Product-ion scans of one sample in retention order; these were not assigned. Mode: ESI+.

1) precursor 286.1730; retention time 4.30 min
158.060,22 159.068,51 162.054,23 172.075,24 183.067,29
184.075,81 185.080,20 198.092,100 199.095,19 212.105,15

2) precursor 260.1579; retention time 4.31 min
146.059,20 147.066,15 174.056,5 175.062,100 176.067,17
186.054,27 188.070,22 189.076,11 202.080,4 258.150,16

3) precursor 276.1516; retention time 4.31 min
146.061,24 147.068,9 159.064,16 161.077,9 175.060,88
188.069,9 189.075,13 202.079,12 273.203,40 274.185,100

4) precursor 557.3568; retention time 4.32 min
159.063,6 221.024,6 270.183,44 271.182,11 272.197,16
273.208,8 284.209,5 286.178,100 287.182,10 288.199,25

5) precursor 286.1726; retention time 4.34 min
158.060,34 159.067,100 162.055,39 172.074,33 175.062,27
183.068,29 184.074,66 186.087,26 198.090,79 284.199,16

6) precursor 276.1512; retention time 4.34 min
146.057,18 159.064,14 160.063,10 172.073,7 175.065,64
176.066,22 188.070,21 202.084,8 273.206,26 274.183,100

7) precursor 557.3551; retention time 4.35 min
184.077,12 198.103,17 270.182,96 271.184,13 272.198,83
286.181,100 287.186,21 288.196,44 289.199,16 338.107,13

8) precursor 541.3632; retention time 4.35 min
185.082,4 269.254,4 270.184,100 271.190,13 272.198,71
273.202,9 286.179,12 287.187,4 304.081,5 384.812,4

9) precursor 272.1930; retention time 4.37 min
159.068,78 160.071,12 168.081,14 172.075,58 173.080,12
184.076,86 185.082,46 186.088,16 198.090,7 270.186,100

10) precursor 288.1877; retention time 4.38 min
158.061,24 159.067,100 160.073,18 162.054,38 172.075,38
175.061,29 184.076,27 186.087,39 198.090,27 286.180,60

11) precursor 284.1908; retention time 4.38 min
158.060,39 159.068,58 172.073,34 174.053,25 175.060,24
183.068,67 184.074,85 185.083,42 198.090,100 212.106,45

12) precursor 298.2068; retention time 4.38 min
159.067,100 160.073,30 172.073,63 173.082,30 174.050,27
184.078,36 197.081,30 210.090,24 254.907,21 296.204,37

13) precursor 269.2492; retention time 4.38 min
159.068,40 160.074,6 168.081,13 172.075,22 173.080,4
184.076,100 185.083,59 186.088,16 198.092,7 199.097,3

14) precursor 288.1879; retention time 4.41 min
158.059,10 159.067,100 160.071,16 162.053,29 172.075,33
175.063,16 184.074,11 186.089,31 198.090,16 286.180,23

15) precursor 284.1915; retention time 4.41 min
158.059,42 159.068,87 160.071,46 172.075,64 173.081,21
183.065,21 184.075,71 198.090,100 199.098,21 212.109,20

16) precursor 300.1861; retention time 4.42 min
132.048,9 158.062,11 159.066,52 172.073,35 173.080,9
174.056,20 184.076,9 188.068,10 198.091,10 298.215,100

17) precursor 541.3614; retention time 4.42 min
185.081,5 269.254,3 270.185,100 271.189,20 272.200,81
273.203,8

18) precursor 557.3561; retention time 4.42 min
159.066,6 162.052,8 270.184,100 271.189,35 272.201,95
273.200,12 284.204,16 286.180,18 288.194,57 289.196,19

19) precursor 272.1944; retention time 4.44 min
159.067,100 160.071,14 168.079,8 172.075,71 173.079,14
184.074,61 185.080,37 186.088,17 198.090,5 270.185,71

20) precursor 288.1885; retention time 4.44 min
158.058,12 159.067,100 160.070,14 162.054,33 172.073,28
173.079,9 175.062,13 186.089,52 270.185,9 286.180,13

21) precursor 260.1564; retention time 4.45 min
146.057,15 147.066,14 159.059,6 175.061,100 176.060,11
186.056,32 187.054,11 188.069,7 200.071,5 258.150,8

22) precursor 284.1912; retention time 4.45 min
158.060,35 159.066,100 162.055,28 172.072,43 175.059,61
183.067,35 184.073,56 186.083,44 198.090,71 199.095,19

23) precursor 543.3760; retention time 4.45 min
270.182,42 271.186,8 272.200,100 273.206,26 274.196,4
288.193,2

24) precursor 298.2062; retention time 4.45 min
159.068,82 160.072,19 168.078,25 172.075,100 173.080,60
174.056,16 185.093,16 197.081,26 202.994,17 296.197,34

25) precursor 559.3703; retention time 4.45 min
159.065,4 185.081,5 270.183,62 271.186,6 272.198,100
273.202,12 286.172,4 287.196,4 288.195,74 289.198,15

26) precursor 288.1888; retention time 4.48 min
158.059,17 159.067,100 160.070,17 162.054,37 172.075,35
173.077,8 175.061,20 186.089,48 188.071,10 286.181,17

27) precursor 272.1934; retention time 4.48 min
159.067,99 160.072,19 168.079,7 172.074,55 173.080,14
175.062,8 184.074,70 185.080,40 186.088,14 270.184,100

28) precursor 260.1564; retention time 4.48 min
146.061,11 147.065,17 175.062,100 176.064,18 186.054,24
187.056,10 188.071,18 189.071,10 200.072,4 258.146,9

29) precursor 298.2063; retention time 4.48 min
145.048,14 159.067,98 160.075,16 172.075,100 173.080,22
184.077,16 186.089,16 198.084,14 211.095,24 296.195,40

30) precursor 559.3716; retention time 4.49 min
162.051,6 270.185,62 271.184,8 272.197,74 273.195,12
286.173,7 288.192,100 289.198,10 361.190,6 467.797,7

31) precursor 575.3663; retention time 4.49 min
227.121,8 231.086,8 272.197,9 276.153,8 286.182,20
288.195,100 289.194,36 347.179,8 358.119,11 450.939,8

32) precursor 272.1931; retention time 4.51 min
159.067,84 160.071,15 168.080,7 172.075,63 173.080,15
175.062,8 184.075,73 185.082,48 186.088,19 270.185,100

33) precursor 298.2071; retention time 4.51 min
159.069,100 160.067,26 172.076,83 173.081,53 183.070,10
184.076,18 185.076,11 186.090,18 198.093,10 296.199,20

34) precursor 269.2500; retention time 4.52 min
158.058,5 159.067,62 160.073,4 168.080,15 172.075,29
173.079,7 184.074,100 185.082,74 186.087,25 198.090,12

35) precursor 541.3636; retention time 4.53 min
265.113,5 269.260,11 270.182,100 271.186,21 272.202,91
273.199,17 373.185,6 451.483,9 471.293,8 494.275,6

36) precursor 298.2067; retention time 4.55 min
130.067,11 159.067,100 160.073,14 172.074,100 173.081,25
183.065,16 184.074,16 198.090,15 212.104,13 296.202,26

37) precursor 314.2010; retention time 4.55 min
158.058,18 159.067,100 160.069,30 162.050,31 172.076,37
176.066,20 184.079,37 186.082,27 198.089,35 202.083,18

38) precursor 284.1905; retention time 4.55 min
146.062,42 158.063,11 159.068,39 160.072,17 174.056,26
175.061,100 184.077,30 186.054,87 188.067,17 202.085,14

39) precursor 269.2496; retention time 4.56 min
159.067,53 160.067,6 168.080,8 172.074,43 173.079,6
183.065,6 184.074,100 185.082,86 186.090,28 198.092,14

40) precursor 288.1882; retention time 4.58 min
146.058,19 147.067,11 159.067,79 162.055,21 172.074,23
175.063,100 176.066,19 186.083,30 188.070,35 286.181,68

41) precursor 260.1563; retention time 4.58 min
93.056,4 146.057,19 147.065,19 159.066,7 175.061,100
176.064,26 186.055,25 187.056,5 188.069,23 258.147,8

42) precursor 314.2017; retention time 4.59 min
158.064,34 159.066,100 172.076,68 173.077,23 175.067,25
184.076,66 185.084,26 186.090,45 198.094,35 202.106,23

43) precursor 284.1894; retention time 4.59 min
146.061,48 159.071,16 172.078,11 174.053,25 175.061,86
184.072,32 186.054,100 188.070,33 198.090,16 202.081,20

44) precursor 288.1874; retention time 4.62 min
146.060,17 147.066,12 159.066,48 162.051,16 172.074,11
175.062,100 176.065,18 186.060,20 188.069,38 286.181,57

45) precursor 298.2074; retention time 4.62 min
159.066,100 160.070,19 172.074,84 173.080,33 184.075,9
186.088,12 198.091,8 200.102,6 224.107,5 296.199,19

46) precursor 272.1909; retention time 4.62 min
146.057,8 159.066,100 160.071,11 172.072,48 173.079,21
175.060,23 184.072,43 185.081,43 186.060,20 270.184,84

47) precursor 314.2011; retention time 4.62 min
158.054,35 159.066,100 162.054,57 172.076,83 175.058,30
176.065,28 184.073,89 185.081,58 196.071,34 312.197,27

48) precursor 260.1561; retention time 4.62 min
146.056,11 147.069,47 160.062,7 175.062,100 176.069,16
186.054,27 188.070,21 189.075,11 198.093,7 258.146,20

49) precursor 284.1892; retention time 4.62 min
146.060,45 147.067,18 159.068,15 172.069,12 174.054,28
175.062,100 184.073,29 185.079,13 186.055,73 188.070,24

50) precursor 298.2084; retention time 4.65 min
158.057,5 159.067,84 160.073,16 172.075,100 173.081,30
183.071,4 184.076,8 186.089,4 198.089,4 296.198,20

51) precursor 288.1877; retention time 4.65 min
146.057,11 147.066,12 159.069,20 162.055,10 172.075,8
175.062,100 176.065,15 186.055,30 188.070,35 286.186,49

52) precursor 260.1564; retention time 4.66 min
117.058,6 146.058,22 147.067,25 159.066,6 175.061,100
176.067,16 186.054,17 188.071,17 189.069,7 258.147,10

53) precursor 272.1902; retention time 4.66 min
159.067,97 160.071,23 168.082,17 172.074,48 175.063,52
184.074,82 185.079,47 186.062,52 198.089,17 270.184,100

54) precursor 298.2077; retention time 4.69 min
158.060,8 159.068,74 160.072,12 172.076,100 173.080,26
184.073,11 185.082,9 186.089,10 210.093,9 296.202,32

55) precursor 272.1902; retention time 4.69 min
146.062,16 159.069,96 168.079,16 172.076,27 175.057,34
184.074,68 185.082,59 186.082,14 188.070,14 270.184,100

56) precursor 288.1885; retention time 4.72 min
146.060,14 147.066,16 174.052,5 175.062,100 176.066,16
186.055,19 188.070,37 189.075,8 202.088,6 286.185,28

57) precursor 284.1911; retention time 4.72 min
146.061,18 159.067,27 175.061,74 184.073,19 185.083,16
186.055,100 188.068,30 198.088,13 200.071,15 202.083,15

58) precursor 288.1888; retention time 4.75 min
146.059,16 147.067,17 162.052,4 175.062,100 176.066,17
186.055,18 188.070,43 189.074,8 202.085,5 286.179,24

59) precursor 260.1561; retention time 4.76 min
146.057,21 147.064,18 159.067,4 160.066,4 175.060,100
176.065,12 186.058,10 188.067,22 200.067,5 258.149,10

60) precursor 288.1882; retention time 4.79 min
146.059,15 147.066,24 175.062,100 176.066,18 186.054,43
188.069,40 189.076,12 200.076,5 202.085,7 286.179,62

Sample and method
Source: Pseudomonas aeruginosa
Mass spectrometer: microTOF LC
Preparation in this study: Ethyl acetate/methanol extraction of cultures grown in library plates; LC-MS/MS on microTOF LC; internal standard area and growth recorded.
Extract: ethyl acetate/methanol
Strain: PA14
Genotype: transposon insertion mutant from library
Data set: P aeruginosa PA14 transposon library ethyl acetate/methanol extractions
